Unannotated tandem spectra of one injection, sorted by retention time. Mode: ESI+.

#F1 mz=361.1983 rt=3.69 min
peak_mz:
359.188, 344.198, 343.199, 343.158, 315.211, 275.126, 247.142, 247.098, 237.121, 233.130, 229.134, 227.116, 215.117, 185.107, 171.085, 159.090, 133.073, 119.059
RelativeIntensity:
28, 29, 100, 25, 22, 33, 42, 54, 23, 24, 25, 67, 73, 31, 22, 22, 58, 36

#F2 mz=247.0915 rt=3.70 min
peak_mz:
221.089, 220.086, 156.057, 147.054, 144.054, 132.065, 131.054, 130.041, 129.043, 120.061, 119.060, 102.032, 92.048
RelativeIntensity:
7, 41, 4, 10, 4, 4, 5, 20, 100, 5, 71, 6, 4

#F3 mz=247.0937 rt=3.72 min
peak_mz:
221.088, 220.086, 147.054, 144.054, 130.042, 129.044, 120.061, 120.043, 119.059, 102.032, 92.047
RelativeIntensity:
7, 52, 13, 6, 20, 100, 4, 7, 70, 7, 4

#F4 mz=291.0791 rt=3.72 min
peak_mz:
249.103, 248.100, 247.100, 220.086, 129.044, 119.059
RelativeIntensity:
2, 41, 100, 5, 10, 7

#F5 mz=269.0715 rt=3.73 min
peak_mz:
249.101, 240.078, 237.087, 227.075, 225.102, 211.086, 209.937, 209.102, 181.069, 163.041, 152.033, 146.080, 145.073, 144.064, 132.063, 130.062, 119.058, 113.102
RelativeIntensity:
65, 55, 46, 57, 83, 75, 46, 70, 55, 53, 49, 76, 67, 71, 92, 45, 100, 47

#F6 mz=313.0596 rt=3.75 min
peak_mz:
309.074, 273.116, 271.075, 270.080, 269.166, 269.079, 260.055, 252.127, 224.089, 198.065, 183.091, 173.097, 171.066, 147.087, 146.084, 145.071, 133.075, 132.067
RelativeIntensity:
4, 4, 4, 23, 5, 100, 4, 5, 5, 13, 4, 4, 5, 8, 5, 4, 5, 5

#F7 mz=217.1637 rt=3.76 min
peak_mz:
160.098, 159.090, 146.079, 145.076, 119.059
RelativeIntensity:
4, 5, 13, 100, 3

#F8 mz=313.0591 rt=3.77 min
peak_mz:
299.093, 271.096, 270.081, 269.078, 268.131, 259.093, 258.085, 255.071, 247.096, 198.066, 195.058, 170.072, 147.093, 133.068, 131.055, 119.059, 108.102, 92.990
RelativeIntensity:
9, 19, 15, 100, 11, 9, 13, 9, 14, 84, 8, 35, 10, 10, 8, 27, 9, 8

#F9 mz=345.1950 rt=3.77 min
peak_mz:
329.181, 327.159, 309.190, 260.100, 259.097, 258.088, 229.131, 213.138, 201.102, 195.091, 156.055, 145.077, 133.074, 132.064, 131.060
RelativeIntensity:
2, 3, 2, 15, 100, 7, 2, 16, 4, 6, 2, 3, 3, 2, 4

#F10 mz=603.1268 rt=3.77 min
peak_mz:
565.233, 561.033, 348.214, 345.170, 327.125, 317.031, 311.013, 271.097, 270.083, 269.079, 259.162, 259.093, 247.093, 244.166, 213.098, 145.073, 141.091, 119.061
RelativeIntensity:
12, 7, 7, 7, 10, 7, 9, 10, 14, 100, 7, 17, 21, 8, 11, 7, 7, 7

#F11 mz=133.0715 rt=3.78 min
peak_mz:
133.075, 131.060, 119.058, 118.050, 117.039, 106.059, 104.049, 92.047, 91.995, 91.881, 51.967, 46.027, 45.017
RelativeIntensity:
100, 20, 2, 10, 2, 2, 3, 25, 2, 2, 2, 3, 2

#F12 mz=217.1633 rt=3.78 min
peak_mz:
184.037, 170.043, 160.098, 159.092, 157.078, 146.079, 145.075, 132.958, 132.067, 119.060
RelativeIntensity:
2, 2, 5, 7, 2, 13, 100, 2, 3, 4

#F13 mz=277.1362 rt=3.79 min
peak_mz:
275.130, 247.097, 160.095, 159.091, 158.081, 157.076, 133.073, 132.063, 131.060, 119.059, 104.048
RelativeIntensity:
10, 5, 6, 27, 3, 15, 2, 11, 100, 2, 7

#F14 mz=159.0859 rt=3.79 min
peak_mz:
157.072, 146.084, 145.074, 143.063, 133.071, 132.067, 132.039, 131.059, 121.967, 120.072, 119.058, 118.053, 112.989, 99.950, 98.971, 77.971, 59.892, 49.942
RelativeIntensity:
6, 8, 37, 6, 7, 100, 4, 43, 5, 4, 28, 4, 4, 4, 6, 5, 4, 4

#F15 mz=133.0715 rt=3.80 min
peak_mz:
133.075, 131.060, 119.051, 118.051, 104.909, 104.047, 93.027, 92.048, 91.041, 77.980, 76.981, 45.953
RelativeIntensity:
100, 10, 3, 7, 2, 3, 2, 19, 2, 2, 2, 2

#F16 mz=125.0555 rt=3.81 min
peak_mz:
119.059, 118.085, 118.051, 117.040, 112.904, 109.081, 105.054, 104.048, 92.055, 92.042, 91.041, 84.872
RelativeIntensity:
10, 9, 100, 24, 9, 8, 12, 28, 13, 8, 20, 10

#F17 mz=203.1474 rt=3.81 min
peak_mz:
185.107, 146.082, 145.076, 133.071, 132.068, 131.060, 119.059
RelativeIntensity:
3, 7, 25, 9, 100, 16, 4

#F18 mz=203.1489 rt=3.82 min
peak_mz:
185.108, 146.082, 145.076, 133.072, 132.068, 131.060, 119.059
RelativeIntensity:
2, 9, 29, 10, 100, 19, 5

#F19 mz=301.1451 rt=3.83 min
peak_mz:
283.147, 259.098, 241.134, 223.123, 213.134, 204.089, 203.081, 185.071, 175.086, 173.069, 147.091, 146.083, 145.075, 137.060, 133.075, 132.066, 131.058, 123.079
RelativeIntensity:
23, 39, 17, 14, 13, 26, 100, 15, 64, 12, 30, 77, 32, 32, 22, 12, 40, 63

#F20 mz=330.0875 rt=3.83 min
peak_mz:
313.076, 312.087, 301.096, 287.094, 285.078, 284.090, 260.098, 259.097, 258.084, 257.081, 230.176, 229.171, 212.065, 197.111, 147.055, 133.074, 132.071, 129.045
RelativeIntensity:
24, 17, 36, 22, 100, 38, 16, 34, 24, 63, 26, 19, 16, 20, 20, 33, 17, 44

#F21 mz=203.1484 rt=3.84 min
peak_mz:
185.107, 169.077, 146.083, 145.076, 143.062, 133.073, 132.068, 131.060, 119.059
RelativeIntensity:
4, 2, 6, 32, 2, 8, 100, 20, 7

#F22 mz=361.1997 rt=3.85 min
peak_mz:
345.209, 344.203, 344.160, 343.201, 341.227, 325.190, 315.208, 289.149, 287.137, 247.095, 219.114, 201.104, 197.105, 173.106, 146.085, 145.076, 133.076, 132.068
RelativeIntensity:
6, 31, 6, 100, 6, 12, 24, 6, 5, 5, 11, 49, 5, 28, 5, 7, 8, 5

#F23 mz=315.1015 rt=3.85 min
peak_mz:
300.090, 298.105, 297.103, 273.079, 270.105, 270.080, 269.083, 259.101, 247.099, 199.121, 198.070, 185.105, 173.067, 159.094, 148.092, 133.075, 131.058, 123.083
RelativeIntensity:
3, 20, 100, 5, 3, 5, 12, 5, 5, 5, 3, 4, 5, 4, 3, 7, 5, 3

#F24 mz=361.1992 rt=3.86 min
peak_mz:
359.197, 359.144, 344.204, 343.203, 341.191, 325.193, 325.106, 315.208, 289.148, 219.112, 202.102, 201.103, 173.108, 173.073, 171.090, 133.073, 132.067, 131.060
RelativeIntensity:
11, 25, 28, 100, 8, 13, 12, 22, 8, 9, 10, 35, 41, 13, 10, 10, 42, 13

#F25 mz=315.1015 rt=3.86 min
peak_mz:
298.104, 297.102, 273.079, 271.114, 269.099, 269.086, 257.162, 247.091, 231.092, 199.121, 185.108, 173.071, 172.093, 147.090, 146.082, 145.074, 133.075, 132.072
RelativeIntensity:
16, 100, 7, 6, 12, 10, 9, 6, 6, 20, 6, 7, 10, 7, 7, 16, 12, 8

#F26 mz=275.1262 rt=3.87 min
peak_mz:
275.130, 273.160, 255.181, 244.153, 243.150, 239.122, 229.168, 215.155, 211.126, 173.103, 171.091, 159.090, 158.085, 157.075, 145.077, 133.076, 132.067, 131.060
RelativeIntensity:
30, 11, 10, 31, 100, 12, 9, 45, 10, 11, 15, 16, 9, 32, 33, 34, 58, 24

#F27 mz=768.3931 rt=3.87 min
peak_mz:
751.381, 587.334, 544.264, 344.146, 323.169, 309.179, 279.138, 259.103, 235.116, 226.060, 207.134, 191.090, 177.115, 147.094, 147.067, 133.085, 131.069, 103.036
RelativeIntensity:
33, 27, 25, 41, 66, 25, 30, 26, 44, 35, 26, 53, 33, 32, 66, 29, 25, 100

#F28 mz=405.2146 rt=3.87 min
peak_mz:
403.220, 361.195, 349.169, 277.148, 273.159, 271.150, 261.114, 256.145, 255.153, 223.098, 215.116, 210.086, 207.068, 201.100, 187.085, 185.108, 161.109, 133.076
RelativeIntensity:
70, 33, 37, 35, 100, 33, 30, 45, 35, 30, 36, 32, 36, 34, 31, 48, 60, 65

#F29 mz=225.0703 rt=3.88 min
peak_mz:
208.052, 199.070, 198.067, 181.059, 180.057, 155.060, 154.049, 153.045, 130.040, 102.033
RelativeIntensity:
4, 8, 100, 13, 96, 3, 9, 96, 3, 2

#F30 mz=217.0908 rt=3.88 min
peak_mz:
201.099, 199.086, 173.107, 172.094, 171.093, 159.088, 158.085, 157.076, 156.069, 145.076, 144.068, 143.061, 132.959, 132.068, 130.064, 129.043, 118.062, 102.030
RelativeIntensity:
4, 5, 3, 12, 100, 3, 7, 10, 7, 30, 10, 24, 8, 6, 3, 6, 3, 3

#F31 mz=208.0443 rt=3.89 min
peak_mz:
198.093, 196.100, 195.094, 194.066, 181.077, 180.970, 179.132, 171.051, 170.129, 168.073, 153.044, 149.024, 147.058, 145.079, 144.079, 142.055, 136.050, 132.072
RelativeIntensity:
30, 100, 48, 62, 41, 29, 29, 31, 36, 29, 92, 35, 38, 55, 29, 29, 29, 50

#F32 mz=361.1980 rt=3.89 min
peak_mz:
359.145, 343.199, 323.214, 290.150, 289.149, 275.132, 257.164, 229.130, 201.103, 198.066, 173.070, 171.092, 169.079, 146.081, 145.075, 133.075, 132.070, 131.063
RelativeIntensity:
100, 44, 32, 43, 36, 55, 31, 32, 73, 35, 38, 32, 31, 41, 69, 40, 50, 32

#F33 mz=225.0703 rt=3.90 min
peak_mz:
208.051, 199.070, 198.067, 181.059, 180.056, 171.055, 155.061, 154.047, 153.046, 145.075, 132.068, 130.040, 102.032
RelativeIntensity:
6, 11, 90, 9, 90, 2, 4, 12, 100, 2, 4, 2, 5

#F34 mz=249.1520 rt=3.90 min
peak_mz:
247.144, 247.098, 247.055, 234.089, 230.173, 229.173, 183.094, 182.080, 175.087, 169.079, 159.091, 145.076, 133.075, 132.066, 131.060, 129.042, 119.059, 104.049
RelativeIntensity:
5, 42, 4, 16, 5, 17, 3, 4, 3, 4, 3, 4, 5, 17, 100, 5, 5, 8

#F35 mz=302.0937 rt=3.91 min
peak_mz:
285.085, 284.149, 283.144, 259.099, 258.091, 241.133, 226.109, 225.103, 223.123, 199.121, 197.113, 197.071, 175.123, 165.091, 159.092, 157.073, 131.057, 119.059
RelativeIntensity:
18, 21, 100, 63, 20, 30, 27, 88, 19, 28, 35, 24, 19, 62, 19, 19, 20, 30

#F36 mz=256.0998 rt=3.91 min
peak_mz:
242.091, 241.085, 240.081, 239.106, 238.099, 214.093, 213.090, 210.102, 197.105, 197.073, 196.085, 185.071, 184.089, 183.092, 183.056, 169.077, 157.075, 132.958
RelativeIntensity:
14, 69, 10, 15, 100, 11, 63, 34, 10, 14, 14, 7, 7, 19, 11, 39, 9, 11

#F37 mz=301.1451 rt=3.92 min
peak_mz:
284.148, 283.144, 259.100, 257.079, 241.135, 227.115, 226.108, 225.102, 223.122, 199.123, 197.108, 183.091, 166.094, 165.092, 145.076, 133.074, 123.080, 119.059
RelativeIntensity:
24, 100, 13, 6, 30, 6, 25, 99, 24, 13, 18, 21, 9, 71, 8, 11, 27, 9

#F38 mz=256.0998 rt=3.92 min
peak_mz:
241.085, 239.101, 238.099, 213.091, 210.103, 197.073, 196.090, 185.071, 183.093, 183.057, 182.083, 170.080, 169.077, 157.077, 138.054, 133.078, 132.957, 119.059
RelativeIntensity:
24, 13, 100, 16, 21, 7, 11, 6, 11, 5, 5, 9, 38, 7, 6, 4, 9, 7

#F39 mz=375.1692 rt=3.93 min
peak_mz:
357.219, 257.129, 247.145, 240.121, 239.117, 229.135, 221.107, 212.127, 211.123, 197.107, 183.091, 182.086, 169.076, 145.075, 144.071, 133.077, 120.063, 119.059
RelativeIntensity:
17, 31, 7, 7, 27, 13, 8, 16, 100, 10, 15, 11, 9, 10, 10, 26, 7, 80

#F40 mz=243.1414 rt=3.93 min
peak_mz:
226.142, 225.138, 210.114, 209.107, 201.102, 197.108, 196.093, 195.092, 187.086, 183.092, 171.092, 169.088, 168.081, 159.091, 154.066, 145.073, 133.075, 132.068
RelativeIntensity:
20, 100, 35, 17, 21, 29, 18, 32, 22, 40, 16, 71, 23, 17, 33, 14, 59, 18

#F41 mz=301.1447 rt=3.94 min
peak_mz:
284.145, 283.144, 259.099, 241.133, 226.110, 225.103, 223.123, 199.125, 197.108, 183.094, 166.093, 165.092, 160.102, 157.076, 133.075, 131.060, 123.080, 119.058
RelativeIntensity:
18, 83, 27, 34, 33, 93, 26, 18, 28, 27, 16, 100, 11, 11, 73, 11, 21, 14

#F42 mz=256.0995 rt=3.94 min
peak_mz:
241.087, 239.102, 238.099, 213.090, 210.105, 196.086, 191.973, 185.069, 183.091, 183.055, 182.081, 173.959, 169.076, 157.076, 145.076, 138.060, 133.076, 132.956
RelativeIntensity:
13, 17, 100, 11, 40, 16, 10, 11, 16, 13, 10, 13, 42, 9, 14, 10, 10, 25

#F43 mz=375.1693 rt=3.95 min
peak_mz:
373.213, 373.165, 273.125, 257.131, 249.113, 239.118, 229.137, 212.129, 211.124, 199.121, 197.108, 187.130, 184.987, 169.076, 157.078, 144.064, 133.076, 119.059
RelativeIntensity:
36, 38, 34, 58, 91, 56, 35, 46, 100, 46, 30, 29, 29, 55, 41, 32, 38, 91

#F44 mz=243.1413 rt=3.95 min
peak_mz:
227.119, 225.139, 225.104, 210.085, 199.127, 197.106, 195.092, 187.083, 185.107, 183.090, 182.082, 169.083, 154.063, 145.077, 133.076, 132.068, 131.059, 98.974
RelativeIntensity:
44, 75, 29, 29, 36, 34, 29, 27, 51, 48, 30, 66, 66, 100, 59, 54, 76, 45

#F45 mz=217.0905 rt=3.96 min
peak_mz:
200.092, 199.087, 173.106, 172.099, 171.093, 170.084, 169.076, 159.089, 158.085, 157.076, 156.069, 155.059, 145.077, 144.067, 143.061, 133.072, 132.957, 132.068
RelativeIntensity:
6, 29, 14, 41, 100, 13, 6, 9, 34, 27, 9, 5, 8, 8, 15, 5, 6, 8

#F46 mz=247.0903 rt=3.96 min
peak_mz:
245.165, 220.087, 210.092, 197.108, 189.105, 185.105, 183.086, 171.096, 169.074, 159.093, 146.082, 145.076, 133.074, 132.067, 131.088, 131.061, 129.044, 119.059
RelativeIntensity:
100, 18, 26, 21, 18, 32, 22, 19, 24, 22, 25, 75, 23, 43, 18, 72, 26, 35

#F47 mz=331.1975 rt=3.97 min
peak_mz:
315.202, 313.186, 311.118, 267.089, 251.123, 251.020, 243.050, 225.048, 223.095, 215.112, 213.141, 213.088, 159.095, 147.088, 146.076, 145.077, 133.075, 119.061
RelativeIntensity:
62, 51, 68, 43, 75, 53, 39, 100, 38, 39, 41, 43, 38, 40, 45, 67, 69, 86

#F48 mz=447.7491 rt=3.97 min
peak_mz:
445.236, 431.239, 429.170, 315.157, 303.168, 285.098, 257.129, 255.151, 253.144, 251.128, 240.113, 198.107, 166.093, 159.093, 147.093, 145.079, 133.084, 119.060
RelativeIntensity:
36, 39, 37, 35, 58, 35, 59, 57, 53, 44, 47, 48, 64, 100, 40, 97, 62, 36

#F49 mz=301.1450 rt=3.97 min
peak_mz:
283.142, 259.098, 229.141, 225.099, 213.143, 213.100, 173.071, 171.096, 169.082, 159.099, 157.070, 149.023, 146.086, 145.075, 139.111, 133.074, 131.062, 119.060
RelativeIntensity:
35, 86, 25, 35, 24, 32, 100, 30, 32, 27, 23, 24, 39, 51, 23, 35, 40, 50

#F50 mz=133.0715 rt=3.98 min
peak_mz:
131.061, 131.004, 128.966, 123.934, 118.052, 111.053, 105.055, 104.051, 94.866, 93.050, 92.072, 92.048, 87.102, 82.932, 68.987, 48.924
RelativeIntensity:
50, 7, 8, 7, 40, 8, 7, 19, 7, 8, 9, 100, 7, 9, 7, 7

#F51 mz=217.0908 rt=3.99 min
peak_mz:
199.089, 181.076, 173.108, 172.101, 171.093, 169.074, 160.099, 159.092, 158.085, 157.078, 156.068, 146.088, 145.077, 143.059, 142.952, 132.959, 132.068, 131.060
RelativeIntensity:
20, 18, 19, 74, 100, 18, 19, 27, 20, 20, 19, 18, 42, 23, 18, 33, 60, 22

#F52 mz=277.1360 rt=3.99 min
peak_mz:
275.132, 257.093, 239.119, 236.102, 235.099, 211.122, 211.089, 208.084, 183.093, 172.098, 169.077, 159.091, 158.080, 157.076, 156.068, 146.085, 133.074, 132.066
RelativeIntensity:
5, 6, 4, 18, 100, 7, 16, 4, 6, 5, 6, 7, 6, 11, 4, 6, 5, 5

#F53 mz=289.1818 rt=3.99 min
peak_mz:
287.210, 275.132, 272.184, 271.182, 248.101, 247.099, 243.186, 184.172, 183.091, 171.092, 159.092, 157.074, 146.083, 145.076, 132.067, 131.061, 129.044, 119.060
RelativeIntensity:
6, 4, 10, 40, 19, 100, 16, 7, 3, 3, 3, 4, 3, 10, 17, 4, 5, 6

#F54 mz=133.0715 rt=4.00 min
peak_mz:
131.062, 130.993, 119.056, 118.052, 116.047, 111.049, 106.066, 93.054, 92.048, 72.087, 71.930, 64.030, 62.925
RelativeIntensity:
82, 9, 9, 40, 10, 12, 12, 37, 100, 10, 12, 12, 10

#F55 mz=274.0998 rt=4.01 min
peak_mz:
258.085, 235.100, 229.130, 229.097, 213.100, 211.085, 197.112, 195.091, 191.971, 185.071, 173.104, 172.097, 171.091, 159.094, 157.075, 145.078, 131.058, 129.046
RelativeIntensity:
27, 100, 24, 23, 24, 51, 23, 42, 25, 24, 25, 35, 39, 51, 63, 55, 28, 29

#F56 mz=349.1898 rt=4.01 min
peak_mz:
265.152, 260.101, 259.099, 258.095, 254.154, 253.145, 252.139, 239.128, 238.121, 237.112, 223.097, 214.115, 189.101, 173.109, 145.076, 132.065, 131.060, 119.059
RelativeIntensity:
8, 21, 100, 8, 6, 19, 7, 39, 19, 9, 9, 5, 7, 6, 7, 9, 6, 5

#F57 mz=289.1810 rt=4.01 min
peak_mz:
287.212, 287.140, 272.183, 271.182, 261.108, 248.102, 247.099, 243.186, 220.085, 197.105, 184.171, 183.092, 159.092, 146.082, 145.075, 132.067, 129.044, 119.059
RelativeIntensity:
10, 3, 3, 10, 3, 20, 100, 6, 4, 3, 8, 3, 4, 4, 8, 6, 4, 5

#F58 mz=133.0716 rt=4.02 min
peak_mz:
131.060, 130.851, 124.964, 119.051, 118.053, 117.997, 116.052, 109.999, 106.062, 104.049, 93.052, 92.048, 90.076, 86.111, 72.004, 52.974
RelativeIntensity:
44, 7, 9, 11, 35, 7, 12, 8, 8, 8, 22, 100, 10, 8, 9, 7

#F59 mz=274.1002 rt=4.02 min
peak_mz:
257.197, 255.181, 247.098, 211.086, 195.093, 183.093, 182.081, 173.104, 172.097, 171.090, 159.092, 156.055, 146.081, 145.078, 133.078, 132.956, 131.061, 119.059
RelativeIntensity:
43, 52, 94, 44, 42, 43, 40, 51, 83, 75, 100, 53, 53, 71, 45, 53, 68, 73

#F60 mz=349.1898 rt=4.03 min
peak_mz:
297.108, 291.164, 260.100, 259.099, 258.088, 254.150, 253.145, 239.128, 238.123, 232.114, 232.087, 187.086, 185.112, 147.092, 145.076, 133.074, 132.065, 107.062
RelativeIntensity:
4, 6, 19, 100, 10, 4, 8, 8, 8, 3, 5, 4, 4, 5, 4, 6, 4, 4

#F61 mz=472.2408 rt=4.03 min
peak_mz:
469.752, 469.252, 437.226, 430.673, 387.136, 372.152, 356.192, 356.109, 331.163, 327.131, 316.041, 292.040, 273.165, 261.127, 221.144, 199.119, 179.065, 115.082
RelativeIntensity:
52, 91, 53, 54, 63, 51, 59, 54, 63, 68, 52, 50, 50, 82, 100, 50, 50, 57

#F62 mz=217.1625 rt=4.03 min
peak_mz:
200.094, 171.093, 170.082, 169.076, 157.077, 156.066, 150.968, 146.081, 145.076, 144.068, 142.953, 133.074, 132.959, 132.068, 131.061, 129.045, 119.060, 98.974
RelativeIntensity:
13, 19, 10, 44, 16, 10, 15, 20, 38, 12, 14, 17, 34, 100, 16, 10, 17, 14

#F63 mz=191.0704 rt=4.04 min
peak_mz:
189.142, 184.086, 184.069, 183.062, 180.057, 177.883, 173.111, 154.052, 150.062, 149.053, 144.060, 137.061, 136.053, 133.075, 132.067, 131.059, 123.045, 118.052
RelativeIntensity:
35, 18, 51, 51, 52, 19, 19, 26, 18, 19, 25, 20, 38, 46, 100, 77, 20, 27

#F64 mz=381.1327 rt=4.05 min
peak_mz:
379.215, 379.183, 379.147, 367.123, 366.121, 361.165, 353.157, 353.119, 326.101, 298.110, 271.101, 263.100, 212.089, 184.098, 179.001, 161.066, 147.055, 146.085
RelativeIntensity:
15, 21, 18, 23, 100, 18, 16, 18, 32, 50, 27, 20, 19, 17, 16, 19, 18, 21

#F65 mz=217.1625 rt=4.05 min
peak_mz:
199.123, 183.089, 171.093, 169.075, 159.092, 158.084, 157.077, 150.969, 146.085, 145.075, 143.057, 142.956, 132.958, 132.068, 131.061, 119.059, 114.946, 98.974
RelativeIntensity:
42, 39, 45, 36, 66, 100, 75, 22, 22, 98, 34, 26, 58, 95, 24, 21, 25, 24

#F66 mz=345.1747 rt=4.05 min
peak_mz:
343.198, 319.195, 299.092, 285.085, 274.173, 273.169, 260.105, 259.099, 258.094, 257.088, 197.105, 197.083, 175.125, 170.093, 147.096, 133.074, 132.063, 119.061
RelativeIntensity:
6, 11, 8, 7, 10, 36, 24, 100, 11, 9, 6, 6, 6, 7, 5, 13, 7, 7

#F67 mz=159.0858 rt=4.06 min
peak_mz:
157.077, 147.096, 146.083, 145.078, 144.069, 143.062, 134.069, 133.074, 132.068, 131.060, 130.038, 119.060, 118.062, 117.057, 116.051, 115.055, 103.054, 102.033
RelativeIntensity:
7, 4, 22, 48, 15, 20, 4, 17, 100, 40, 7, 25, 27, 15, 8, 5, 4, 10

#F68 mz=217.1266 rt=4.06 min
peak_mz:
199.123, 184.041, 182.079, 173.962, 171.090, 159.091, 158.083, 157.076, 156.063, 146.086, 145.075, 142.957, 133.074, 132.958, 132.068, 131.066, 114.948, 98.973
RelativeIntensity:
31, 19, 19, 20, 33, 100, 74, 39, 29, 21, 50, 28, 22, 45, 67, 19, 23, 26

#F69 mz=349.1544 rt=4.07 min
peak_mz:
260.099, 259.098, 258.092, 235.104, 231.113, 203.121, 187.122, 185.107, 179.087, 172.098, 171.093, 169.074, 161.108, 161.073, 146.089, 145.078, 133.077, 119.060
RelativeIntensity:
18, 100, 10, 5, 9, 20, 9, 7, 5, 8, 8, 5, 12, 7, 8, 12, 21, 12

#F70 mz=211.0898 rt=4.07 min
peak_mz:
196.095, 194.069, 185.086, 184.085, 183.081, 168.071, 167.067, 165.086, 157.072, 147.089, 145.072, 144.066, 143.059, 140.049, 133.104, 129.040, 119.061, 105.031
RelativeIntensity:
32, 95, 52, 100, 28, 47, 60, 25, 35, 43, 38, 32, 30, 30, 47, 26, 51, 31

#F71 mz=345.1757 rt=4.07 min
peak_mz:
343.203, 329.140, 302.098, 275.099, 274.168, 273.167, 260.103, 259.100, 258.088, 236.131, 213.104, 183.097, 173.071, 161.070, 150.021, 144.080, 133.075, 132.065
RelativeIntensity:
5, 6, 5, 5, 7, 29, 17, 100, 8, 6, 5, 5, 6, 5, 5, 6, 12, 5

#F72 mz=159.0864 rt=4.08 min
peak_mz:
157.062, 146.084, 145.078, 144.065, 143.063, 142.055, 134.084, 133.074, 132.069, 131.061, 120.064, 119.063, 118.062, 117.055, 92.046, 91.064, 90.125, 80.077
RelativeIntensity:
4, 16, 29, 8, 8, 4, 4, 11, 100, 52, 4, 26, 16, 11, 4, 3, 4, 5

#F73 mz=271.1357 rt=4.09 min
peak_mz:
254.138, 253.135, 235.124, 225.143, 220.097, 211.124, 210.114, 209.107, 199.085, 197.110, 196.102, 195.093, 183.091, 182.084, 169.074, 145.076, 143.061, 133.076
RelativeIntensity:
36, 56, 81, 28, 32, 68, 39, 31, 41, 45, 35, 29, 38, 35, 35, 74, 31, 100

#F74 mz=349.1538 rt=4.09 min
peak_mz:
285.075, 260.102, 259.099, 258.090, 235.097, 213.098, 205.101, 203.114, 187.126, 185.107, 177.099, 173.108, 171.090, 161.108, 145.074, 133.075, 131.058, 119.059
RelativeIntensity:
6, 16, 100, 11, 5, 6, 7, 7, 5, 6, 5, 8, 9, 7, 7, 6, 6, 12

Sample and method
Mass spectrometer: impact
Preparation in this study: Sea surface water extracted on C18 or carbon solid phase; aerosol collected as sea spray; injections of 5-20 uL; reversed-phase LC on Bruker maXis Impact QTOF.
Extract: aerosol headspace collection
Method: injection 10 uL
Material: sea spray aerosol
Data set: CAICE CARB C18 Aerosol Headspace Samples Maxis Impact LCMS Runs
